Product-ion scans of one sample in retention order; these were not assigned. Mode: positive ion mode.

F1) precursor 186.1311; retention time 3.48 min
++++ (above 50% of base peak)	79.021	163.115
+++ (20-50%)	61.011	93.037	95.016
++ (5-20%)	62.990	74.097	75.026	84.960	145.105

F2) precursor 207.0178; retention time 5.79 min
++++ (above 50% of base peak)	115.964
+++ (20-50%)	133.975
++ (5-20%)	156.991	165.991	184.002
+ (below 5%)	116.972

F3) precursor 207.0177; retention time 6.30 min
++++ (above 50% of base peak)	115.964
+++ (20-50%)	133.975
++ (5-20%)	165.991	184.002
+ (below 5%)	116.972	156.991

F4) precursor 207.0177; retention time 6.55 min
++++ (above 50% of base peak)	115.964
+++ (20-50%)	133.975
++ (5-20%)	156.991	165.991	184.002
+ (below 5%)	116.972

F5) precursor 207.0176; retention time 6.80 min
++++ (above 50% of base peak)	115.964
+++ (20-50%)	133.975
++ (5-20%)	116.972	165.991	184.002
+ (below 5%)	156.991

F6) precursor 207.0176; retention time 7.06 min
++++ (above 50% of base peak)	115.964
+++ (20-50%)	133.975
++ (5-20%)	116.972	165.991	184.002
+ (below 5%)	156.991

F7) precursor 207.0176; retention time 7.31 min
++++ (above 50% of base peak)	115.964
+++ (20-50%)	133.975
++ (5-20%)	165.991	184.002
+ (below 5%)	116.972	156.991

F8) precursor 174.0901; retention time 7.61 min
++++ (above 50% of base peak)	174.090
+++ (20-50%)	92.037	133.063
++ (5-20%)	106.053	111.055
+ (below 5%)	58.003	65.033	82.964	147.079

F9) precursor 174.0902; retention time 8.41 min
++++ (above 50% of base peak)	92.037	133.063	174.090
++ (5-20%)	106.053	111.055	147.067
+ (below 5%)	90.007	91.114	113.149	147.079

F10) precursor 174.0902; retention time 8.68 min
++++ (above 50% of base peak)	174.090
+++ (20-50%)	92.037	133.063
++ (5-20%)	87.964	147.079	155.960	159.802

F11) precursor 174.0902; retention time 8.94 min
++++ (above 50% of base peak)	174.090
+++ (20-50%)	92.037	133.064
++ (5-20%)	83.982	147.079

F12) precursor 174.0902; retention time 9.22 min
++++ (above 50% of base peak)	133.063	174.090
+++ (20-50%)	92.037
++ (5-20%)	95.048	106.053	132.056

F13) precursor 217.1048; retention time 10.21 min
++++ (above 50% of base peak)	80.948	217.105
++ (5-20%)	90.977
+ (below 5%)	179.149	196.812

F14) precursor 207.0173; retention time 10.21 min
++++ (above 50% of base peak)	115.964
+++ (20-50%)	133.975
++ (5-20%)	165.991	184.002
+ (below 5%)	116.972	156.991	165.113

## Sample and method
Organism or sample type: Homo sapiens
MS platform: Q Exactive
Study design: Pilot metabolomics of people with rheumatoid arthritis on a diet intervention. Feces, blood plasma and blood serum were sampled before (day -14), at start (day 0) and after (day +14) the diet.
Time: day 0 of diet
Material: blood serum
Treatment: Rox diet
Clinical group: rheumatoid arthritis
Data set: Pilot Data - Human Rheumatoid arthritis
